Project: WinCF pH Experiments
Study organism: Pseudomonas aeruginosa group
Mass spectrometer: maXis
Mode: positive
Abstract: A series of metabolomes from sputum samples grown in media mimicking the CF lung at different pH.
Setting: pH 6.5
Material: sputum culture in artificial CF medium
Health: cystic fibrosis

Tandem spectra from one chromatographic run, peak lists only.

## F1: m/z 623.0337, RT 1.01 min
strong (>30%): 540.003 623.038
medium (5-30%): 138.048 183.074 264.937 269.969 292.922 321.827 331.954 351.965 371.963 409.938 413.974 415.986 449.080 453.392 455.980 475.983 477.973 477.999 511.148 531.663 558.013 559.034 559.042 560.018 601.997 620.341

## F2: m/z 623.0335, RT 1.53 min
strong (>30%): 393.975 477.993 540.001 623.031
medium (5-30%): 122.989 136.084 153.058 189.091 217.126 245.933 265.941 287.938 289.955 334.833 368.205 396.104 419.154 455.995 478.979 492.131 504.997 518.134 540.066 550.948 558.021 577.286 584.856 599.162

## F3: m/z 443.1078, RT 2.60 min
strong (>30%): 136.065 152.056
medium (5-30%): 69.038 102.057 110.072 119.034 122.030 127.090 131.089 136.093 143.082 144.076 151.889 153.063 197.174 215.137 216.086 225.088 225.115 301.139 315.081 332.074 348.077 352.198 392.197 403.097 419.707 430.230

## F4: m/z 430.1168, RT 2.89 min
strong (>30%): 205.016 223.028 241.037
medium (5-30%): 96.049 112.052 126.059 147.111 153.023 169.100 185.103 188.099 199.152 206.022 221.127 224.034 224.129 229.162 241.100 242.043 244.135 270.164 281.061 282.063 298.163 302.075 313.963 327.037 333.142

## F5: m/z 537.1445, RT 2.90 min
strong (>30%): 205.017 223.027 241.038 371.081
medium (5-30%): 206.020 224.032 242.041 259.047 372.082 389.090
weak (<5%): 243.042 260.052 355.098 391.123

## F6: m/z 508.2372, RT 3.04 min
strong (>30%): 120.081 230.077 332.119 378.128
medium (5-30%): 121.082 130.108 137.052 183.093 185.050 187.103 188.135 200.142 203.078 211.102 212.096 217.073 229.123 229.157 232.087 246.138 248.100 263.103 280.135 298.137 317.112 349.140 405.675 427.665

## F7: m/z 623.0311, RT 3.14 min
strong (>30%): 168.064 204.090 247.154 540.000 623.033
medium (5-30%): 120.081 136.075 147.109 181.020 186.072 203.107 227.103 238.120 261.159 270.976 289.945 321.254 329.151 350.147 392.147 412.172 413.185 419.769 480.162 542.036 597.899 600.341 607.801

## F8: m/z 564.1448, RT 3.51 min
strong (>30%): 232.028 268.047 407.092
medium (5-30%): 126.057 157.100 185.157 206.048 214.013 221.051 233.030 250.039 251.034 270.051 286.139 310.171 332.056 345.996 363.101 372.159 381.123 385.721 389.081 390.076 406.180 408.099 409.090 412.285 515.224

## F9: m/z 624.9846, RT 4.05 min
strong (>30%): 477.985 540.019 605.953 607.952 622.027 623.032
medium (5-30%): 87.084 169.002 229.117 276.164 288.187 290.005 292.921 382.009 399.164 406.845 413.984 454.997 497.999 526.999 528.844 539.812 540.058 553.920 555.923 558.012 608.965 609.949

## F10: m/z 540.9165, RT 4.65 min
strong (>30%): 352.946 354.943 379.034 381.030
medium (5-30%): 145.913 152.995 154.996 183.960 200.959 202.951 202.996 210.066 234.141 254.098 255.942 281.177 285.138 303.998 305.838 350.708 353.961 369.193 380.042 407.102 459.961 461.994 538.921 540.912

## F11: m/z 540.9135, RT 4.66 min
strong (>30%): 153.000 352.948 354.943 379.029 381.030 540.918
medium (5-30%): 105.074 154.003 170.984 197.143 200.955 202.954 210.068 232.957 262.303 297.240 353.955 355.947 363.990 380.033 381.087 382.038 382.285 412.293 444.931 459.960 460.951 538.918

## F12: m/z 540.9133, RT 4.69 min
strong (>30%): 152.997 352.946 354.945 379.034 381.029 540.914
medium (5-30%): 130.094 144.032 147.117 177.123 180.977 200.954 202.951 210.065 299.771 305.011 319.254 337.253 353.950 356.933 378.031 380.035 412.284 413.283 442.927 446.985 460.962 538.914
